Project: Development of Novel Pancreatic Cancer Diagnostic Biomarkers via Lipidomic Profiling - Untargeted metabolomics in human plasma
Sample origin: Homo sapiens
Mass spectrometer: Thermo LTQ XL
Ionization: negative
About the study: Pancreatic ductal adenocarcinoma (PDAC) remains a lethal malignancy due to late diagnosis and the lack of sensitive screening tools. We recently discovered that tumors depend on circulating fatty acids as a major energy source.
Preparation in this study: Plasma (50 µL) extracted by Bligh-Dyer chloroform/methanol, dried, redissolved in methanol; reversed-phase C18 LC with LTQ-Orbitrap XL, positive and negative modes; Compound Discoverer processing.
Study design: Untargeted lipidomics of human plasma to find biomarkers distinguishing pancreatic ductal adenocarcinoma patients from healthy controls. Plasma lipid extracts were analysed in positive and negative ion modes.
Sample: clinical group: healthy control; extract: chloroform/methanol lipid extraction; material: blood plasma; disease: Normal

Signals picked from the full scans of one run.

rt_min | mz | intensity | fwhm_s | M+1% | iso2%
4.33 | 524.3 | 6.0e4 | 4 | - | -
4.34 | 395.3 | 6.6e4 | 3 | - | -
4.34 | 297.2 | 4.6e4 | 4 | - | -
4.35 | 465.3 | 1.0e5 | 9 | - | -
4.36 | 554.3 | 8.8e4 | 6 | - | -
4.36 | 473.3 | 6.9e4 | 3 | - | -
4.36 | 360.3 | 5.7e4 | 3 | - | -
4.36 | 495.3 | 5.7e4 | 3 | - | -
4.38 | 175.0 | 5.4e4 | 9 | - | -
4.39 | 316.9 | 6.6e4 | 8 | - | -
4.43 | 327.2 | 1.1e6 | 4 | 24 | -
4.43 | 363.2 | 2.8e5 | 4 | - | -
4.43 | 395.2 | 1.3e5 | 4 | - | -
4.43 | 735.6 | 1.1e5 | 7 | - | -
4.43 | 283.2 | 5.8e4 | 2 | - | -
4.46 | 187.1 | 4.4e4 | 2 | - | -
4.47 | 659.5 | 1.6e5 | 8 | 40 | -
4.47 | 479.4 | 1.2e5 | 9 | - | -
4.48 | 509.3 | 6.9e4 | 2 | - | -
4.49 | 303.2 | 1.5e5 | 4 | - | -
4.50 | 103.0 | 1.0e5 | 17 | - | -
4.52 | 349.3 | 1.7e6 | 4 | 18 | -
4.52 | 351.3 | 5.1e5 | 4 | - | -
4.52 | 249.0 | 2.0e5 | 5 | - | -
4.52 | 376.3 | 1.0e5 | 2 | - | -
4.52 | 316.9 | 7.4e4 | 3 | - | -
4.53 | 113.0 | 7.1e5 | 21 | - | -
4.53 | 359.3 | 4.2e5 | 3 | - | -
4.53 | 181.0 | 2.1e5 | 19 | - | -
4.54 | 341.3 | 2.1e5 | 3 | - | -
4.55 | 313.3 | 1.9e5 | 6 | - | -
4.55 | 396.2 | 8.8e4 | 3 | - | -
4.56 | 279.2 | 5.4e5 | 4 | - | -
4.56 | 299.3 | 1.7e5 | 5 | - | -
4.56 | 355.3 | 1.5e5 | 5 | - | -
4.56 | 734.4 | 8.8e4 | 4 | - | -
4.58 | 480.3 | 1.9e5 | 4 | - | -
4.58 | 329.2 | 1.3e5 | 4 | - | -
4.60 | 568.4 | 1.1e6 | 5 | 28 | -
4.61 | 744.4 | 1.0e5 | 4 | - | -
